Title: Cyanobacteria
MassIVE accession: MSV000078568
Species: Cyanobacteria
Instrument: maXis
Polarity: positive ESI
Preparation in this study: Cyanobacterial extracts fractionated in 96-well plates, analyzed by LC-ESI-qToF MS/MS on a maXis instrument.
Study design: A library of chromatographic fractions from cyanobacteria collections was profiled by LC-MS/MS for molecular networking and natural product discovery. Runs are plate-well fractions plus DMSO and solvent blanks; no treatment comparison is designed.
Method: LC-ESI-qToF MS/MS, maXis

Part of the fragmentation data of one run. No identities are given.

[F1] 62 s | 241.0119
55.0469; I=67 | 109.0155; I=56 |
116.9649; I=55 | 131.1474; I=58 |
134.9757; I=80 | 146.9843; I=57 |
148.9083; I=65 | 148.9739; I=61 |
150.9525; I=66 | 155.0355; I=57 |
162.9733; I=999 | 166.9756; I=56 |
179.9615; I=56 | 180.9841; I=703 |
182.9810; I=65 | 198.9955; I=104 |
215.9341; I=62 | 229.0692; I=56

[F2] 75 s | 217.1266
97.9941; I=396 | 98.9922; I=105 |
106.9994; I=462 | 116.0047; I=278 |
117.0035; I=97 | 122.9862; I=133 |
134.9538; I=176 | 137.0002; I=956 |
137.0722; I=92 | 137.9980; I=385 |
139.0011; I=99 | 140.9965; I=212 |
146.0067; I=999 | 147.0047; I=231 |
148.0038; I=134 | 159.0076; I=178 |
176.0064; I=456 | 177.0064; I=189

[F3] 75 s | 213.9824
97.9947; I=116 | 98.9801; I=72 |
99.9883; I=59 | 106.9998; I=95 |
107.9962; I=91 | 116.0037; I=225 |
125.0116; I=73 | 134.9756; I=86 |
136.9733; I=63 | 137.0019; I=871 |
137.9980; I=87 | 138.9998; I=60 |
146.0062; I=999 | 147.0022; I=271 |
175.9348; I=61 | 176.0074; I=332 |
177.0120; I=128 | 186.0471; I=80

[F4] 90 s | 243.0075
57.0599; I=96 | 74.0993; I=88 |
105.0701; I=96 | 119.9217; I=75 |
134.9791; I=102 | 140.9077; I=80 |
146.0076; I=112 | 162.9740; I=999 |
163.0374; I=49 | 163.9773; I=88 |
180.9835; I=214 | 182.9819; I=122 |
183.1399; I=75 | 185.9177; I=114 |
186.0650; I=108 | 209.1508; I=100 |
241.1501; I=124

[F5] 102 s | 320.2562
146.0058; I=95 | 162.9732; I=999 |
163.9676; I=83 | 164.9689; I=76 |
164.9883; I=71 | 166.9673; I=90 |
180.9835; I=636 | 184.9736; I=72 |
185.1631; I=67 | 198.9934; I=88 |
204.9600; I=84 | 210.1514; I=100 |
240.9858; I=510 | 241.0911; I=67 |
242.9825; I=127 | 258.9956; I=136 |
261.0864; I=72 | 318.2348; I=65

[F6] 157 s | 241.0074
95.0854; I=77 | 106.9990; I=84 |
134.9756; I=95 | 149.0613; I=85 |
150.9549; I=78 | 162.9735; I=999 |
163.9741; I=118 | 166.0257; I=78 |
169.9742; I=81 | 171.0681; I=85 |
180.9847; I=286 | 195.0839; I=77 |
198.1390; I=86 | 200.0651; I=79 |
205.1220; I=96 | 215.0758; I=106 |
216.9357; I=102 | 219.0362; I=84

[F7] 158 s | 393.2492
91.0163; I=299 | 114.9846; I=294 |
148.8813; I=232 | 175.0731; I=251 |
231.0436; I=328 | 244.9197; I=256 |
248.1784; I=222 | 256.9596; I=212 |
278.1336; I=212 | 310.0858; I=237 |
336.1772; I=212 | 360.1844; I=212 |
361.1966; I=246 | 363.0185; I=290 |
368.9835; I=212 | 370.9545; I=251 |
377.2353; I=222 | 391.2049; I=999

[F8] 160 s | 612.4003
116.0721; I=566 | 127.0776; I=578 |
139.0725; I=271 | 156.0604; I=294 |
184.0948; I=999 | 195.1382; I=294 |
217.1146; I=283 | 231.1344; I=283 |
264.1670; I=283 | 275.1220; I=283 |
290.0930; I=329 | 310.1997; I=964 |
328.2117; I=450 | 411.2455; I=352 |
485.0783; I=289 | 583.0055; I=289 |
594.3295; I=427 | 610.3311; I=289

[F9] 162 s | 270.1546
105.0689; I=434 | 121.0960; I=681 |
127.0754; I=457 | 142.0520; I=449 |
170.0729; I=434 | 171.0656; I=410 |
181.1274; I=488 | 194.1521; I=976 |
222.1499; I=457 | 228.9374; I=418 |
229.1181; I=449 | 232.0398; I=441 |
247.9904; I=449 | 267.0369; I=457 |
267.1475; I=457 | 268.1219; I=589 |
268.1554; I=999 | 268.1868; I=519

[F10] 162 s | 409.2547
150.0615; I=170 | 161.0598; I=200 |
193.0838; I=999 | 207.1087; I=210 |
209.0777; I=167 | 219.0970; I=183 |
245.1153; I=307 | 251.1211; I=210 |
259.1300; I=162 | 275.1261; I=195 |
277.1396; I=345 | 290.1880; I=162 |
293.1344; I=185 | 375.2171; I=251 |
377.1935; I=538 | 389.2718; I=172 |
393.2197; I=190 | 407.2012; I=350

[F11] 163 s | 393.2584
165.0863; I=244 | 193.0813; I=237 |
207.0981; I=200 | 207.1317; I=158 |
259.1285; I=135 | 261.1433; I=410 |
275.1242; I=151 | 277.1406; I=345 |
291.1572; I=151 | 303.1595; I=138 |
335.1779; I=135 | 358.2096; I=128 |
359.1853; I=138 | 361.1977; I=356 |
362.2041; I=189 | 375.2145; I=242 |
377.2294; I=159 | 391.2084; I=999

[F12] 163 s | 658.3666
116.0695; I=197 | 174.0916; I=140 |
184.0971; I=141 | 228.1381; I=162 |
230.1540; I=284 | 256.1317; I=326 |
292.1094; I=534 | 293.1103; I=185 |
342.1410; I=159 | 345.2166; I=188 |
357.1926; I=177 | 608.2734; I=398 |
609.2750; I=143 | 640.3013; I=999 |
641.3009; I=230 | 642.3021; I=273 |
643.3039; I=151 | 656.3436; I=157

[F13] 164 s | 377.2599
105.0731; I=163 | 120.9994; I=169 |
125.1025; I=160 | 137.1318; I=157 |
195.1202; I=166 | 252.1155; I=151 |
261.1584; I=154 | 282.1101; I=154 |
283.0935; I=163 | 284.1391; I=166 |
300.0874; I=190 | 302.0484; I=148 |
313.0821; I=148 | 324.0235; I=151 |
345.2156; I=172 | 348.2093; I=196 |
361.1143; I=163 | 375.2114; I=999

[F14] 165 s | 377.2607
86.9029; I=83 | 117.0723; I=80 |
142.1232; I=93 | 154.9984; I=135 |
161.1052; I=95 | 173.0937; I=83 |
176.1227; I=83 | 204.0646; I=100 |
206.1049; I=95 | 229.1151; I=82 |
243.0736; I=82 | 248.0813; I=83 |
263.1259; I=93 | 274.0341; I=85 |
285.1898; I=87 | 294.1446; I=98 |
348.3317; I=95 | 375.2105; I=999

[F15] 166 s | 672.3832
244.1657; I=362 | 281.1424; I=476 |
293.1100; I=325 | 325.1307; I=321 |
340.1779; I=289 | 427.1750; I=321 |
461.2656; I=302 | 542.2938; I=367 |
560.3130; I=362 | 586.3076; I=362 |
608.2704; I=316 | 624.2816; I=316 |
654.3135; I=999 | 655.3221; I=330 |
656.3182; I=591 | 669.2829; I=312 |
669.3254; I=362 | 670.3155; I=476

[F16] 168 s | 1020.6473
393.2206; I=37 | 409.2192; I=50 |
634.3291; I=999 | 635.3335; I=274 |
636.3335; I=111 | 648.3376; I=74 |
650.3333; I=47

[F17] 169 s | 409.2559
161.0576; I=138 | 177.0882; I=211 |
193.0836; I=999 | 194.0879; I=261 |
207.0958; I=188 | 245.1143; I=500 |
246.1148; I=189 | 275.1236; I=304 |
277.1409; I=940 | 278.1478; I=180 |
293.1344; I=353 | 294.1400; I=139 |
361.1968; I=144 | 375.1739; I=168 |
375.2113; I=355 | 377.1940; I=608 |
378.1967; I=191 | 407.2035; I=705

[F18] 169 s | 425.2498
133.0659; I=175 | 161.0582; I=265 |
193.0841; I=352 | 203.0752; I=134 |
205.1084; I=134 | 209.0566; I=160 |
245.1140; I=181 | 259.1342; I=171 |
260.1342; I=152 | 277.1380; I=189 |
291.1183; I=171 | 293.1369; I=656 |
294.1352; I=177 | 391.2133; I=298 |
393.1883; I=282 | 393.2226; I=296 |
398.1110; I=140 | 423.1954; I=999

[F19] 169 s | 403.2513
119.0851; I=146 | 120.0811; I=358 |
125.1001; I=141 | 135.0772; I=250 |
140.0530; I=529 | 157.0785; I=999 |
171.0654; I=122 | 191.0693; I=120 |
215.0582; I=132 | 219.1463; I=326 |
223.0594; I=130 | 247.1427; I=233 |
256.1504; I=247 | 266.1275; I=116 |
275.1248; I=178 | 327.1621; I=136 |
343.1111; I=122 | 375.1652; I=118

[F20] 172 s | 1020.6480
393.2238; I=51 | 409.2195; I=45 |
632.2839; I=32 | 634.3301; I=999 |
635.3337; I=286 | 636.3336; I=63 |
648.3433; I=245 | 649.3483; I=95

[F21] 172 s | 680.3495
198.1101; I=314 | 298.1989; I=241 |
307.1268; I=232 | 339.1543; I=450 |
369.2243; I=276 | 376.1518; I=238 |
565.2745; I=279 | 592.2808; I=260 |
636.2617; I=355 | 659.3051; I=238 |
660.2896; I=999 | 661.2943; I=415 |
662.2836; I=723 | 663.3370; I=276 |
665.2658; I=235 | 676.3297; I=374 |
677.3165; I=349 | 678.3049; I=498

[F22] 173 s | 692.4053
145.1053; I=364 | 184.0969; I=454 |
224.0851; I=209 | 259.0832; I=247 |
298.1188; I=257 | 310.1988; I=214 |
311.1961; I=281 | 423.1982; I=202 |
428.2413; I=231 | 672.3232; I=433 |
673.3241; I=311 | 674.3334; I=999 |
675.3316; I=423 | 676.3348; I=324 |
688.3348; I=240 | 689.3154; I=426 |
689.3535; I=240 | 690.3412; I=316

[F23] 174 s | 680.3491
184.0964; I=519 | 224.0453; I=352 |
225.0442; I=330 | 244.1318; I=553 |
294.1024; I=339 | 310.1103; I=356 |
311.1200; I=386 | 339.1560; I=476 |
377.2022; I=326 | 644.3125; I=399 |
659.3105; I=613 | 660.3015; I=879 |
661.2982; I=545 | 662.2825; I=450 |
663.2758; I=390 | 664.2676; I=360 |
677.3370; I=545 | 678.3113; I=999

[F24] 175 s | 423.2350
169.0518; I=355 | 177.0891; I=406 |
193.0829; I=627 | 220.1034; I=318 |
245.1162; I=999 | 261.1084; I=447 |
275.1225; I=318 | 277.1410; I=978 |
291.1183; I=339 | 293.1324; I=447 |
307.1120; I=351 | 315.1623; I=339 |
345.1662; I=447 | 346.1757; I=368 |
389.1522; I=506 | 389.1837; I=318 |
391.1708; I=723 | 421.1850; I=476

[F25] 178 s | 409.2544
117.0764; I=289 | 120.0555; I=274 |
135.0772; I=279 | 167.0641; I=325 |
177.0894; I=360 | 191.1039; I=395 |
193.0836; I=502 | 206.0560; I=284 |
233.1117; I=360 | 275.1237; I=537 |
277.1371; I=482 | 293.1306; I=507 |
355.2166; I=274 | 362.1164; I=299 |
377.1962; I=294 | 406.2672; I=365 |
407.2013; I=999 | 407.2833; I=269

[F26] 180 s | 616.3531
121.1066; I=171 | 139.0788; I=149 |
163.1124; I=158 | 190.0833; I=196 |
191.0868; I=134 | 199.0879; I=106 |
244.1323; I=156 | 276.1559; I=117 |
581.3261; I=112 | 594.3417; I=202 |
595.3417; I=999 | 596.3406; I=590 |
597.3498; I=161 | 598.2856; I=326 |
599.2872; I=169 | 602.2819; I=335 |
613.3430; I=395 | 614.3516; I=150

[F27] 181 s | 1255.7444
184.0981; I=50 | 560.2973; I=70 |
561.2961; I=45 | 592.3234; I=50 |
596.2666; I=101 | 597.2789; I=52 |
610.3363; I=125 | 611.3394; I=61 |
612.3477; I=41 | 628.2993; I=999 |
629.3030; I=211 | 630.2962; I=322 |
631.3026; I=67 | 632.2983; I=59 |
646.3098; I=839 | 647.3116; I=346 |
648.3087; I=388 | 649.3092; I=124

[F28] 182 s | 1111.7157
184.0935; I=49 | 224.0527; I=41 |
276.1576; I=52 | 280.1071; I=44 |
560.2921; I=89 | 596.2696; I=135 |
597.2781; I=35 | 598.2720; I=42 |
628.2986; I=999 | 629.3003; I=366 |
630.2971; I=237 | 631.2963; I=109 |
632.3085; I=56 | 646.3094; I=801 |
647.3142; I=364 | 648.3069; I=368 |
649.3081; I=159 | 668.2849; I=93

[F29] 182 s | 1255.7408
184.0902; I=97 | 244.1290; I=106 |
560.2951; I=132 | 592.3179; I=91 |
594.3375; I=100 | 596.2810; I=277 |
598.2609; I=110 | 610.3391; I=204 |
611.3268; I=186 | 628.2975; I=961 |
629.3018; I=507 | 630.2999; I=605 |
631.2988; I=151 | 642.3101; I=106 |
646.3093; I=999 | 647.3124; I=357 |
648.3066; I=712 | 649.3143; I=88

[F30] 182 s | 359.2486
60.0320; I=948 | 72.9057; I=796 |
125.0600; I=846 | 134.1007; I=880 |
157.0959; I=829 | 159.1150; I=999 |
187.0773; I=813 | 190.1379; I=965 |
201.0906; I=813 | 206.0588; I=829 |
207.1341; I=863 | 219.0065; I=863 |
229.0544; I=914 | 249.0847; I=863 |
278.0934; I=931 | 307.1387; I=863 |
314.1068; I=846 | 357.2035; I=965
